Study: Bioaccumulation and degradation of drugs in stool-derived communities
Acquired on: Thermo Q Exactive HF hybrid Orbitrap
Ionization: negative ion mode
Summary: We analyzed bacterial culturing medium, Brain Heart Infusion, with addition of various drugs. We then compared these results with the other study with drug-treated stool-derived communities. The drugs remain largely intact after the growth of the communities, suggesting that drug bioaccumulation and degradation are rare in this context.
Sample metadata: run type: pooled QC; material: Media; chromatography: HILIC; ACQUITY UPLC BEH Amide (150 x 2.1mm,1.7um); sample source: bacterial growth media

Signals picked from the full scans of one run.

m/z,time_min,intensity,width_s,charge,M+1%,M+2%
477.245,0.92,2.5e5,3,-,-,-
537.166,0.92,2.1e5,3,-,-,-
209.066,0.92,1.8e5,8,-,-,-
206.012,0.92,1.6e5,5,-,-,-
391.184,0.92,1.4e5,4,-,-,-
205.017,0.92,1.4e5,3,-,-,-
111.008,0.92,1.3e5,4,-,-,-
275.104,0.92,1.4e6,4,-,-,-
331.115,0.92,1.2e6,2,-,-,-
186.040,0.92,1.1e6,5,-,-,-
143.034,0.92,9.6e5,5,-,-,-
505.230,0.92,9.0e5,4,1,29,-
263.104,0.92,8.3e5,8,-,-,-
277.096,0.92,5.7e5,5,-,-,-
171.946,0.92,3.9e5,3,-,-,-
269.114,0.92,3.4e5,5,-,-,-
79.956,0.92,3.1e5,4,-,-,-
301.083,0.92,3.0e5,3,-,-,-
226.018,0.92,2.7e5,10,-,-,-
779.293,0.92,2.7e5,2,-,-,-
119.034,0.92,2.2e5,3,-,-,-
502.231,0.92,2.2e5,4,-,-,-
99.044,0.92,2.1e5,5,-,-,-
279.093,0.92,1.9e5,3,-,-,-
169.014,0.92,1.4e5,4,-,-,-
423.177,0.92,1.4e5,3,-,-,-
158.045,0.93,9.5e5,7,-,-,-
190.076,0.93,9.4e5,3,-,-,-
271.096,0.93,7.6e5,3,-,-,-
247.099,0.93,6.5e5,4,-,-,-
147.097,0.93,6.3e5,3,-,-,-
159.029,0.93,5.2e5,14,-,-,-
185.045,0.93,4.7e5,4,-,-,-
152.986,0.93,4.3e5,7,-,-,-
211.008,0.93,4.2e5,17,-,-,-
229.952,0.93,3.9e5,3,-,-,-
140.035,0.93,3.9e5,8,-,-,-
114.055,0.93,3.4e5,5,-,-,-
142.050,0.93,3.1e5,11,-,-,-
276.055,0.93,3.1e5,7,-,-,-
181.017,0.93,2.8e5,3,-,-,-
273.092,0.93,2.7e5,2,-,-,-
147.059,0.93,2.7e5,3,-,-,-
238.049,0.93,2.4e5,3,-,-,-
133.013,0.93,2.2e5,2,-,-,-
315.028,0.93,1.5e5,6,-,-,-
198.077,0.94,1.4e6,4,1,14,-
181.050,0.94,1.3e6,4,-,-,-
385.071,0.94,5.5e5,3,-,-,-
362.136,0.94,4.4e5,3,-,-,-
258.008,0.94,3.1e5,6,-,-,-
138.019,0.94,2.9e5,7,-,-,-
226.108,0.94,2.8e5,9,-,-,-
596.331,0.94,2.4e5,3,-,-,-
255.026,0.94,2.3e5,6,-,-,-
213.124,0.94,2.1e5,5,-,-,-
145.014,0.94,2.1e5,2,-,-,-
181.995,0.94,2.1e5,5,-,-,-
331.151,0.95,1.5e6,3,-,-,-
330.167,0.95,1.4e6,4,1,22,-
409.246,0.95,1.1e6,17,-,-,-
202.072,0.95,9.3e5,6,-,-,-
144.991,0.95,6.9e5,16,-,-,-
363.141,0.95,6.1e5,2,-,-,-
316.151,0.95,5.7e5,3,-,-,-
245.085,0.95,4.8e5,7,-,-,-
198.023,0.95,4.3e5,5,-,-,-
299.080,0.95,4.2e5,2,-,-,-
144.959,0.95,4.2e5,3,-,-,-
135.026,0.95,4.0e5,8,-,-,-
350.136,0.95,3.7e5,2,-,-,-
114.024,0.95,3.4e5,6,-,-,-
231.967,0.95,3.1e5,2,-,-,-
279.018,0.95,3.0e5,3,-,-,-
201.088,0.95,2.8e5,2,-,-,-
289.012,0.95,2.7e5,2,-,-,-
269.034,0.95,2.7e5,12,-,-,-
170.082,0.95,2.7e5,4,-,-,-
217.012,0.95,2.6e5,4,-,-,-
264.037,0.95,2.5e5,4,-,-,-
214.072,0.95,2.3e5,4,-,-,-
355.020,0.95,1.6e5,7,-,-,-
232.975,0.95,1.4e6,3,-,-,-
115.020,0.95,1.2e6,4,-,-,-
186.045,0.95,1.2e6,4,-,-,-
201.038,0.95,1.2e6,2,-,-,-
353.135,0.95,1.2e6,4,1,29,-
281.099,0.95,1.0e6,3,-,-,-
460.230,0.95,8.3e5,3,-,-,-
156.030,0.95,7.6e5,3,-,-,-
89.260,0.95,7.0e5,3,-,-,-
88.788,0.95,6.3e5,4,-,-,-
245.984,0.95,6.0e5,4,-,-,-
287.125,0.95,5.7e5,11,-,-,-
290.034,0.95,5.6e5,5,-,-,-
390.180,0.95,5.4e5,9,-,-,-
323.007,0.95,5.3e5,2,-,-,-
157.011,0.95,4.8e5,3,-,-,-
256.077,0.95,4.6e5,3,-,-,-
278.981,0.95,4.0e5,3,-,-,-
318.137,0.95,3.0e5,4,-,-,-
337.030,0.95,2.9e5,5,-,-,-
92.995,0.95,2.8e5,6,-,-,-
257.006,0.95,2.6e5,3,-,-,-
298.177,0.95,2.3e5,8,-,-,-
313.032,0.95,2.1e5,3,-,-,-
155.034,0.95,1.7e5,5,-,-,-
87.008,0.96,1.3e6,6,-,-,-
254.080,0.96,1.2e6,4,-,-,-
316.121,0.96,1.1e6,3,-,-,-
366.177,0.96,1.1e6,2,-,-,-
172.061,0.96,1.0e6,4,-,-,-
332.096,0.96,9.3e5,3,-,-,-
94.994,0.96,8.1e5,5,-,-,-
308.135,0.96,7.1e5,2,-,-,-
160.061,0.96,6.2e5,4,-,-,-
244.968,0.96,4.5e5,3,-,-,-
99.925,0.96,4.5e5,3,-,-,-
71.013,0.96,4.4e5,9,-,-,-
80.964,0.96,4.3e5,6,-,-,-
88.040,0.96,3.4e5,5,-,-,-
207.008,0.96,2.9e5,5,-,-,-
408.169,0.96,2.7e5,2,-,-,-
146.082,0.96,2.7e5,3,-,-,-
72.992,0.96,2.5e5,12,-,-,-
130.992,0.96,1.9e5,7,-,-,-
205.071,0.96,1.6e5,3,-,-,-
179.056,0.97,1.2e6,4,-,-,-
100.933,0.97,1.1e6,4,-,-,-
175.061,0.97,4.6e5,5,-,-,-
128.071,0.97,3.6e5,7,-,-,-
232.028,0.97,3.2e5,8,-,-,-
305.023,0.97,2.3e5,6,-,-,-
229.033,0.97,4.9e5,2,-,-,-
395.149,0.97,3.1e5,3,-,-,-
260.970,0.98,8.7e5,7,-,-,-
263.125,0.98,6.1e5,5,-,-,-
223.020,0.98,3.8e5,13,-,-,-
276.055,0.98,3.2e5,2,-,-,-
100.003,0.98,3.2e5,5,-,-,-
98.024,0.99,8.8e5,5,-,-,-
265.093,0.99,4.0e5,4,-,-,-
392.204,0.99,7.3e5,4,-,-,-
220.065,0.99,5.9e5,14,-,-,-
299.080,0.99,3.1e5,3,-,-,-
206.915,0.99,2.9e5,6,-,-,-
260.023,1.00,2.4e5,6,-,-,-
93.606,1.00,1.8e5,3,-,-,-
354.204,1.01,1.3e6,15,1,24,-
347.194,1.01,7.2e5,4,-,-,-
165.022,1.01,6.1e5,14,-,-,-
235.046,1.01,5.2e5,5,-,-,-
273.002,1.01,4.2e5,4,-,-,-
118.470,1.01,2.2e5,3,-,-,-
132.867,1.01,2.1e5,7,-,-,-
117.375,1.01,1.0e6,4,-,-,-
116.663,1.01,1.0e6,4,-,-,-
341.088,1.01,5.2e5,7,-,-,-
271.963,1.01,5.1e5,5,-,-,-
472.230,1.01,4.9e5,6,-,-,-
174.096,1.01,4.6e5,7,-,-,-
410.249,1.01,3.3e5,11,-,-,-
257.947,1.02,6.8e5,7,-,-,-
209.070,1.02,4.0e5,6,-,-,-
350.139,1.02,3.0e5,2,-,-,-
449.204,1.03,3.8e5,2,-,-,-
345.094,1.03,3.6e5,4,-,-,-
287.957,1.03,2.7e5,3,-,-,-
231.012,1.03,7.6e5,8,-,-,-
236.088,1.03,2.6e5,5,-,-,-
98.990,1.03,2.6e5,4,-,-,-
122.975,1.03,2.2e5,18,-,-,-
99.925,1.03,2.1e5,6,-,-,-
99.026,1.03,2.0e5,5,-,-,-
458.215,1.03,1.9e5,6,-,-,-
176.997,1.04,4.9e5,12,-,-,-
263.044,1.04,3.9e5,3,-,-,-
182.118,1.04,3.0e5,10,-,-,-
114.055,1.04,2.7e5,6,-,-,-
92.995,1.04,2.7e5,7,-,-,-
143.034,1.04,2.6e5,8,-,-,-
100.003,1.04,2.6e5,2,-,-,-
226.995,1.04,2.5e5,7,-,-,-
305.023,1.04,2.0e5,10,-,-,-
194.988,1.04,2.0e5,12,-,-,-
274.120,1.05,5.0e5,9,-,-,-
273.073,1.05,4.1e5,4,-,-,-
128.996,1.05,3.5e5,5,-,-,-
353.024,1.05,2.1e5,4,-,-,-
128.931,1.05,7.7e5,7,-,-,-
273.017,1.05,3.8e5,14,-,-,-
227.067,1.05,3.0e5,3,-,-,-
466.231,1.06,1.9e5,2,-,-,-
337.030,1.06,1.7e5,6,-,-,-
226.072,1.07,1.2e6,6,-,-,-
399.189,1.07,8.3e5,4,1,27,-
212.104,1.07,7.8e5,7,-,-,-
501.199,1.07,6.8e5,3,-,-,-
397.033,1.07,3.8e5,5,-,-,-
137.035,1.07,1.8e5,7,-,-,-
233.084,1.07,1.7e5,5,-,-,-
138.019,1.07,1.6e5,38,-,-,-
343.151,1.08,1.2e6,7,-,-,-
165.066,1.08,3.5e5,5,-,-,-
193.995,1.08,2.4e5,6,-,-,-
453.163,1.08,2.3e5,3,-,-,-
232.932,1.08,1.9e5,5,-,-,-
425.241,1.08,1.2e6,10,1,24,-
470.172,1.08,5.3e5,4,1,23,-
261.065,1.08,2.4e5,5,-,-,-
566.284,1.08,2.1e5,5,-,-,-
428.167,1.08,1.6e5,7,-,-,-
369.037,1.08,1.4e5,9,-,-,-
79.956,1.08,1.4e5,6,-,-,-
244.076,1.09,1.4e6,7,-,-,-
181.098,1.09,6.3e5,5,-,-,-
215.103,1.09,6.2e5,7,-,-,-
226.085,1.09,4.8e5,4,-,-,-
315.120,1.09,3.5e5,3,-,-,-
365.097,1.09,3.3e5,3,-,-,-
473.166,1.09,3.1e5,1,-,-,-
320.099,1.09,2.7e5,7,-,-,-
535.187,1.09,2.2e5,3,-,-,-
287.032,1.09,1.8e5,6,-,-,-
153.066,1.09,1.8e5,5,-,-,-
412.022,1.09,1.3e5,2,-,-,-
433.176,1.10,2.1e5,3,-,-,-
439.256,1.10,1.8e5,5,-,-,-
504.160,1.10,1.6e5,3,-,-,-
299.016,1.10,1.4e5,7,-,-,-
181.071,1.10,1.4e5,4,-,-,-
355.020,1.10,1.4e5,3,-,-,-
519.159,1.10,6.8e5,3,1,28,-
152.035,1.10,4.7e5,8,-,-,-
325.013,1.10,3.3e5,4,-,-,-
293.076,1.10,3.0e5,5,-,-,-
255.026,1.10,2.5e5,10,-,-,-
103.039,1.10,1.8e5,9,-,-,-
161.081,1.10,1.6e5,4,-,-,-
189.076,1.10,1.3e5,5,-,-,-
401.204,1.11,1.8e5,4,-,-,-
323.014,1.11,1.8e5,8,-,-,-
227.083,1.11,1.5e5,2,-,-,-
148.062,1.12,7.5e5,8,-,-,-
440.132,1.12,3.2e5,5,-,-,-
472.188,1.12,2.0e5,4,-,-,-
487.188,1.12,1.1e6,4,1,21,-
225.146,1.12,2.7e5,4,-,-,-
295.052,1.12,2.1e5,5,-,-,-
475.182,1.12,1.9e5,5,-,-,-
111.008,1.12,1.7e5,4,-,-,-
167.082,1.12,1.6e5,6,-,-,-
155.082,1.12,1.5e5,4,-,-,-
202.108,1.13,6.9e5,8,-,-,-
117.043,1.13,6.8e5,5,-,-,-
179.038,1.13,2.9e5,10,-,-,-
228.100,1.13,2.1e5,6,-,-,-
186.077,1.13,1.9e5,11,-,-,-
317.135,1.13,1.9e5,4,-,-,-
101.024,1.14,7.0e5,8,-,-,-
230.067,1.14,4.3e5,8,-,-,-
290.034,1.14,3.6e5,6,-,-,-
238.049,1.14,2.7e5,8,-,-,-
256.119,1.14,2.0e5,10,-,-,-
226.108,1.14,1.4e5,5,-,-,-
147.029,1.14,1.2e6,8,-,-,-
455.215,1.14,9.8e5,4,1,36,-
327.029,1.14,2.8e5,8,-,-,-
248.078,1.14,2.0e5,7,-,-,-
174.077,1.15,1.2e6,5,1,9,-
263.080,1.15,3.2e5,6,-,-,-
142.050,1.15,2.3e5,11,-,-,-
161.026,1.15,1.4e5,9,-,-,-
162.838,1.16,2.4e5,6,-,-,-
316.065,1.16,2.2e5,8,-,-,-
196.072,1.16,2.1e5,6,-,-,-
378.162,1.16,2.1e5,10,-,-,-
201.051,1.16,2.0e5,6,-,-,-
168.066,1.17,1.0e6,7,-,-,-
203.997,1.17,5.1e5,8,-,-,-
171.946,1.17,2.9e5,18,-,-,-
206.013,1.17,2.0e5,11,-,-,-
182.093,1.17,3.5e5,8,-,-,-
210.088,1.17,1.9e5,6,-,-,-
273.146,1.17,1.8e5,11,-,-,-
254.103,1.17,1.7e5,5,-,-,-
169.061,1.17,1.5e5,6,-,-,-
376.165,1.18,5.8e5,9,-,-,-
269.115,1.18,2.3e5,36,-,-,-
502.231,1.18,1.9e5,9,-,-,-
89.020,1.18,1.7e5,5,-,-,-
211.072,1.19,1.3e6,5,-,-,-
335.092,1.19,2.5e5,10,-,-,-
403.184,1.19,2.1e5,10,-,-,-
296.125,1.19,1.8e5,7,-,-,-
157.011,1.19,1.7e5,9,-,-,-
362.111,1.19,1.3e5,9,-,-,-
160.842,1.20,2.2e5,18,-,-,-
175.061,1.20,6.2e5,10,-,-,-
258.092,1.20,3.3e5,8,-,-,-
310.097,1.20,3.1e5,8,-,-,-
164.035,1.20,1.5e5,8,-,-,-
89.027,1.20,1.4e5,9,-,-,-
80.916,1.21,1.1e6,2,-,-,-
78.918,1.21,6.1e5,1,-,-,-
364.152,1.21,1.5e5,8,-,-,-
113.024,1.22,2.8e5,14,-,-,-
326.111,1.22,1.7e5,5,-,-,-
229.083,1.22,1.3e5,18,-,-,-
389.147,1.22,1.3e5,6,-,-,-
213.124,1.22,7.4e5,13,1,12,-
319.945,1.23,1.7e5,4,-,-,-
239.077,1.23,1.5e5,5,-,-,-
204.041,1.24,9.9e5,6,1,11,-
160.051,1.24,1.4e5,7,-,-,-
345.121,1.24,5.1e5,8,1,23,-
149.045,1.24,4.6e5,5,-,-,-
226.120,1.24,4.0e5,9,-,-,-
527.227,1.24,1.6e5,9,-,-,-
317.948,1.24,1.5e5,4,-,-,-
223.072,1.24,1.3e5,7,-,-,-
195.051,1.25,2.5e5,6,-,-,-
131.034,1.25,2.5e5,7,-,-,-
230.970,1.25,1.6e5,5,-,-,-
243.755,1.25,1.4e5,9,-,-,-
299.115,1.26,1.3e6,9,1,18,-
320.125,1.26,5.6e5,8,1,20,-
381.039,1.26,5.5e5,7,1,20,-
354.046,1.26,3.0e5,4,-,-,-
356.044,1.26,2.8e5,5,-,-,-
379.041,1.27,5.9e5,7,-,-,-
311.044,1.27,2.5e5,7,-,-,-
333.083,1.27,1.7e5,7,-,-,-
454.181,1.27,1.5e5,13,-,-,-
183.113,1.27,4.7e5,14,-,-,-
228.971,1.27,1.4e5,9,-,-,-
270.073,1.27,1.4e5,5,-,-,-
227.165,1.28,2.6e5,11,-,-,-
140.985,1.28,2.0e5,21,-,-,-
367.004,1.28,1.4e5,7,-,-,-
181.038,1.28,1.3e5,4,-,-,-
61.987,1.29,5.9e5,10,-,-,-
226.986,1.29,3.5e5,4,-,-,-
224.988,1.29,3.2e5,5,-,-,-
435.189,1.29,3.0e5,6,-,-,-
309.046,1.29,2.9e5,7,-,-,-
373.173,1.29,2.4e5,4,-,-,-
321.071,1.29,2.0e5,6,-,-,-
259.055,1.29,1.6e5,3,-,-,-
227.116,1.29,1.3e5,5,-,-,-
287.004,1.29,8.0e5,7,1,10,108
257.114,1.29,5.9e5,11,1,13,-
307.030,1.29,2.8e5,9,-,-,-
276.120,1.29,1.9e5,4,-,-,-
208.786,1.29,1.8e5,12,-,-,-
568.299,1.29,1.5e5,10,-,-,-
338.136,1.30,1.8e5,4,-,-,-
450.189,1.30,1.4e5,6,-,-,-
180.066,1.31,8.5e5,39,-,-,-
182.045,1.31,5.3e5,7,-,-,-
396.096,1.31,4.3e5,10,-,-,-
251.023,1.31,2.0e5,9,-,-,-
444.181,1.31,1.8e5,11,-,-,-
261.109,1.31,1.7e5,4,-,-,-
198.038,1.31,1.5e5,6,-,-,-
314.172,1.31,5.7e5,21,1,21,-
206.789,1.31,3.8e5,11,-,-,-
248.741,1.31,3.4e5,6,-,-,-
358.162,1.31,3.0e5,5,-,-,-
309.028,1.31,2.9e5,9,-,-,-
301.769,1.31,1.6e5,9,3,58,-
339.120,1.31,1.5e5,9,-,-,-
229.976,1.31,1.3e5,6,-,-,-
452.086,1.31,1.3e5,6,-,-,-
380.146,1.32,4.3e5,5,1,19,-
182.824,1.32,2.5e5,9,-,-,-
298.685,1.32,2.4e5,7,-,-,-
239.140,1.32,1.5e5,7,-,-,-
471.246,1.32,1.3e5,6,-,-,-
250.739,1.33,6.4e5,9,-,-,-
394.098,1.33,5.2e5,9,1,17,-
252.737,1.33,4.3e5,9,-,-,-
341.191,1.33,3.9e5,16,-,-,-
377.603,1.33,2.2e5,6,-,-,-
287.705,1.33,2.1e5,9,-,-,-
285.708,1.33,2.1e5,9,-,-,-
335.110,1.33,2.0e5,5,-,-,-
224.763,1.33,1.7e5,10,-,-,-
275.981,1.33,1.5e5,6,-,-,-
345.719,1.33,1.3e5,8,-,-,-
215.067,1.33,1.3e5,16,-,-,-
296.687,1.34,7.4e5,8,-,-,-
331.012,1.34,5.1e5,7,-,-,-
375.605,1.34,3.2e5,6,-,-,-
204.791,1.34,2.7e5,11,-,-,-
331.655,1.34,2.5e5,5,-,-,-
373.607,1.34,2.0e5,6,-,-,-
329.658,1.34,2.0e5,8,-,-,-
241.758,1.34,1.6e5,5,-,-,-
454.084,1.34,1.3e5,8,-,-,-
